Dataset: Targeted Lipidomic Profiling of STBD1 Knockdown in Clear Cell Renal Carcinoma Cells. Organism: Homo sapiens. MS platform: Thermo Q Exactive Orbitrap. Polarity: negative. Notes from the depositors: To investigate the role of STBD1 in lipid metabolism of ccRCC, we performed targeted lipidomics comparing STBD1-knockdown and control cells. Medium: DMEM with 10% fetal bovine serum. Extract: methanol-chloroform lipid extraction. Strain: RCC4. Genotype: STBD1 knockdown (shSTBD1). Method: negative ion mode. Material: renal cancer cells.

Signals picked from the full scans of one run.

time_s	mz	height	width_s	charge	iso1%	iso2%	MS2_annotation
233	293.1762	2.8e5	24	1	16	-	C17H25O4-
235	374.1325	2.5e5	11	1	25	38
235	356.1604	2.3e5	11	-	-	-
235	594.3963	2.0e5	10	1	41	12
244	381.1743	6.4e5	11	1	17	-
244	426.1721	2.3e5	13	1	25	4
246	410.1770	1.8e5	11	1	31	-
319	443.2479	2.0e5	10	1	29	7
323	865.5032	5.2e5	19	1	54	-
335	316.9480	3.1e5	13	1	6	-
335	452.9231	2.9e5	11	1	9	-
335	378.9186	2.4e5	11	1	6	-
335	248.9604	2.3e5	13	1	4	-
335	520.9103	2.2e5	13	1	11	-
335	514.8933	2.1e5	13	1	11	-
335	446.9061	2.1e5	13	1	15	-
335	461.1446	1.9e5	8	1	25	29
335	473.2827	1.7e5	9	1	35	-
336	383.1897	1.8e6	8	1	24	2
336	402.1636	3.8e5	8	1	25	33
336	293.1761	3.7e5	11	1	23	-	C17H25O4-
336	384.9355	2.7e5	11	1	9	-
336	666.4536	2.4e5	8	1	54	-
336	428.1875	2.3e5	9	1	26	-
336	650.4588	1.9e5	6	1	53	-
385	793.5031	3.0e5	21	1	47	-	C44H75O10P [M-H]-
393	1422.7732	2.4e5	8	1	75	36
395	819.5188	1.7e6	18	1	51	14
395	1354.7850	1.3e6	8	1	67	31
395	887.5062	2.1e5	19	1	59	-	C47H77NaO12P-
401	1151.7059	1.4e6	8	1	59	22
401	1219.6929	3.2e5	8	1	69	25
411	719.5350	7.2e5	10	1	43	8	SM 32:1;O2, C37H75N2O6P [M+HCOO]-
416	907.5347	1.8e5	8	1	55	-	PI 40:7, C49H81O13P [M-H]-
417	1356.8002	2.3e5	8	1	81	42
421	722.4982	9.6e5	12	1	39	11	PC 28:0, C36H72NO8P [M+HCOO]-
422	745.5507	9.2e5	8	1	43	13	SM 34:2;O2, C39H77N2O6P [M+HCOO]-
424	526.4479	5.1e5	7	1	51	10
424	516.4191	4.6e5	7	1	40	31
424	1153.7216	2.8e5	8	1	73	26
427	857.5190	4.6e5	8	1	51	16
427	771.5187	1.9e5	23	1	51	15
429	833.5184	2.6e5	16	1	48	14	PI 34:2, C43H79O13P [M-H]-
432	883.5345	2.2e6	8	1	55	18
432	748.5136	6.6e5	16	1	45	11
432	951.5216	3.1e5	8	1	51	19
435	909.5502	2.8e5	8	1	61	18	PI 40:6, C49H83O13P [M-H]-
437	716.5321	6.9e5	6	1	44	11	C39H74NO10-
437	706.5033	3.2e5	6	1	39	41
439	721.5504	2.2e5	10	1	50	11	SM 32:0;O2, C37H77N2O6P [M+HCOO]-
442	859.5348	2.1e5	20	1	50	16	PI 36:3, C45H81O13P [M-H]-
448	742.5480	4.4e5	6	1	46	11	C41H76NO10-
448	732.5190	1.9e5	8	-	-	-
450	883.5346	4.5e5	8	1	47	-
450	733.5507	4.1e5	10	1	44	11
450	821.5346	2.4e5	21	1	61	-	PG 40:6, C46H79O10P [M-H]-
452	828.5629	1.2e6	6	1	47	14
452	896.5504	1.7e5	6	1	47	-
458	824.5455	9.5e5	10	1	47	-	PC 36:5, C44H78NO8P [M+HCOO]-
460	747.5184	7.8e5	20	1	52	-
461	885.5501	5.8e5	10	1	53	13	PI 38:4, C47H83O13P [M-H]-
463	1382.8155	1.8e5	8	1	72	31
465	718.5480	1.9e5	8	1	50	-	C39H76NO10-
466	850.5607	7.3e5	13	-	-	-	PC 38:6, C46H80NO8P [M+HCOO]-
466	841.5214	2.9e5	16	1	47	-
466	753.5420	2.3e5	11	1	44	-
468	773.5341	2.1e6	16	1	49	15	C42H79O10P [M-H]-
468	800.5450	5.1e5	18	1	41	13	PC 34:3, C42H78NO8P [M+HCOO]-
470	1068.6684	1.9e6	7	1	58	21	C53H98NO20-
470	1136.6557	5.0e5	7	1	49	-
470	1058.6403	3.7e5	7	1	49	41
470	762.5302	2.5e5	13	1	50	16
471	737.5915	6.6e5	8	1	45	13
471	727.5629	3.5e5	8	1	45	34
473	944.5088	4.3e5	8	1	41	16
473	798.5048	2.5e5	8	1	37	36
474	740.5467	1.4e7	8	1	41	10
474	808.5343	1.7e6	8	1	44	12
474	739.5406	8.7e5	8	-	-	-
474	876.5211	7.3e5	8	1	47	11
474	736.4922	5.9e5	7	1	57	11	PE 36:5, C41H72NO8P [M-H]-
474	730.5468	5.2e5	7	1	46	-
474	720.5189	3.2e5	7	-	-	-
474	1012.4967	1.7e5	10	-	-	-
476	909.5500	1.3e6	8	1	56	24	C49H82O13P-
476	762.5729	2.7e5	6	1	45	-
478	915.5996	1.7e5	6	1	68	-
481	762.5070	1.5e6	10	1	47	12
481	830.4947	2.1e5	10	1	66	-
481	788.5460	2.0e5	16	1	47	-	PC 33:2, C41H78NO8P [M+HCOO]-
484	883.5408	7.6e5	8	1	42	-
484	951.5281	3.3e5	8	-	-	-
484	903.5222	2.0e5	11	1	54	-
486	747.5660	1.1e7	10	1	45	12
486	906.6162	4.6e6	6	1	50	16	C47H88NO15-
486	815.5536	2.2e6	10	1	44	13
486	850.5604	8.6e5	11	1	53	-	PC 38:6, C46H80NO8P [M+HCOO]-
486	974.6031	8.3e5	8	1	69	23
486	896.5877	6.3e5	8	1	48	37	C46H87NO13 [M+Cl]-
486	687.5434	5.4e5	8	1	50	-
486	860.6103	5.0e5	6	1	43	15
486	805.5250	2.4e5	10	1	47	-
486	1451.1364	1.9e5	6	-	-	-
487	835.5344	3.0e6	11	1	46	13	PI 34:1, C43H81O13P [M-H]-
487	737.5374	9.2e5	8	1	38	-
489	876.5759	7.5e5	10	1	55	-	PC 40:7, C48H82NO8P [M+HCOO]-
489	799.5504	5.1e5	8	-	-	-	PG 38:3, C44H81O10P [M-H]-
489	485.2728	4.6e5	7	1	49	-
489	473.2825	4.0e5	11	1	25	-
489	505.3508	2.5e5	6	-	-	-
491	834.5295	3.8e5	10	-	-	-
491	740.5005	3.3e5	5	1	36	42
491	761.5330	2.8e5	8	1	49	-	C41H79O10P [M-H]-
491	738.5078	2.7e5	8	-	-	-
491	265.1480	2.7e5	8	-	-	-
491	545.3464	2.2e5	6	-	-	-
491	560.2281	1.9e5	6	-	-	-
491	561.2278	1.8e5	8	1	55	-
491	514.2754	1.8e5	8	-	-	-
492	861.5498	5.5e6	10	1	50	16
492	750.5291	4.9e6	13	1	39	11	PC 30:0, C38H76NO8P [M+HCOO]-
492	760.5580	7.8e5	6	1	40	-
492	293.1760	7.3e5	183	-	-	-	C17H25O4-
492	818.5171	6.1e5	11	1	41	10
492	772.6097	3.8e5	8	1	38	-
492	929.5370	2.7e5	11	1	46	-	C46H83NaO15P-
492	530.2701	2.2e5	8	-	-	-
494	885.5498	1.5e7	8	1	49	16
494	782.6380	7.8e6	8	1	46	13
494	585.3290	1.5e6	8	1	54	24
494	850.6251	1.1e6	8	1	41	16
494	953.5370	9.2e5	6	1	55	21
494	781.6317	3.5e5	8	-	-	-
495	911.5655	1.8e6	8	1	57	15	PI 40:5, C49H85O13P [M-H]-
495	918.6129	4.3e5	10	1	40	-
495	551.4942	3.7e5	6	-	-	-
495	1070.6844	3.6e5	6	1	58	-
495	722.6159	3.4e5	10	1	31	-
495	1021.5243	3.3e5	8	1	40	-
495	986.6004	1.9e5	8	-	-	-
497	561.5228	1.0e6	8	1	36	-
497	659.5133	2.8e5	8	1	39	-
497	773.5812	2.1e5	10	1	44	-	SM 36:2;O2, C41H81N2O6P [M+HCOO]-
499	544.4503	7.8e5	8	1	36	38
500	776.5448	1.0e7	16	1	45	12
500	554.4789	2.5e6	8	1	37	7	C33H64NO5-
500	844.5321	1.3e6	13	1	48	15
500	810.5653	4.5e5	10	1	60	-
500	766.5152	2.7e5	10	1	43	31
500	716.5235	2.0e5	11	1	44	-
502	762.5077	1.0e6	8	1	53	-	PE 38:6, C43H74NO8P [M-H]-
502	912.5200	5.1e5	13	1	50	18
502	980.5078	2.1e5	13	1	57	-
504	760.5138	3.6e5	13	-	-	-	PS 34:1, C40H76NO10P [M-H]-
505	826.5607	2.0e6	10	1	47	13
505	894.5478	2.2e5	11	1	46	-
505	836.5810	2.0e5	11	1	58	-
507	720.4974	7.8e6	8	1	47	12	C41H71NO7P-
507	747.5180	2.1e6	13	1	43	11
507	788.5238	1.7e6	8	1	52	16
507	788.4851	9.0e5	6	1	44	-
507	856.4717	2.8e5	8	1	54	-
507	815.5061	1.9e5	14	1	52	-
508	852.5761	2.2e6	11	1	48	17	PC 38:5, C46H82NO8P [M+HCOO]-
508	786.5298	3.6e5	22	1	48	-	PS 36:2, C42H78NO10P [M-H]-
508	856.5114	2.0e5	10	-	-	-	C46H76NNaO10P-
508	920.5642	2.0e5	13	1	77	-
510	734.5344	4.8e6	8	1	42	37
510	580.4948	4.1e6	6	1	41	7	C35H66NO5-
510	570.4659	8.9e5	6	1	34	28
510	880.5384	3.7e5	6	1	43	-
510	597.4846	3.1e5	6	-	-	-
510	1420.0617	2.4e5	6	1	97	40
510	836.5434	2.2e5	11	1	50	-	C46H79NO10P-
510	843.4795	1.8e5	5	-	-	-
511	744.5633	3.2e7	8	1	45	11	C41H78NO10-
511	812.5507	2.9e6	8	1	51	14
511	746.5144	1.6e6	10	-	-	-
511	698.5571	1.5e6	8	1	54	12
511	761.5530	1.5e6	8	1	51	13
511	858.5405	1.2e6	8	1	56	-
511	908.6316	8.1e5	6	1	48	15
511	783.5731	6.0e5	8	1	48	-
511	786.5696	2.3e5	10	-	-	-
513	749.5813	6.0e6	10	1	44	10	SM 34:0;O2, C39H81N2O6P [M+HCOO]-
513	817.5693	7.0e5	8	1	45	-
513	878.5916	5.9e5	10	1	49	21	PC 40:6, C48H84NO8P [M+HCOO]-
513	773.5339	3.8e5	11	1	50	-	PG 36:2, C42H79O10P [M-H]-
513	689.5595	2.0e5	8	1	70	-
515	802.5606	7.5e6	18	1	48	14	PC 34:2, C42H80NO8P [M+HCOO]-
516	688.4924	9.9e5	10	1	46	10
516	870.5478	9.0e5	15	1	50	15
516	938.5357	3.9e5	11	1	48	17
516	834.5654	2.0e5	6	1	56	-
518	722.5131	8.8e5	8	1	48	-	C41H74NO7P [M-H]-
520	887.5660	2.8e6	8	1	54	15
520	955.5547	2.9e5	8	1	52	-	C48H85NaO15P-
520	849.5496	2.4e5	10	-	-	-	PI 35:1, C44H83O13P [M-H]-
520	806.4963	1.8e5	6	1	45	-
521	738.5081	1.2e6	8	1	44	13	PE 36:4, C41H74NO8P [M-H]-
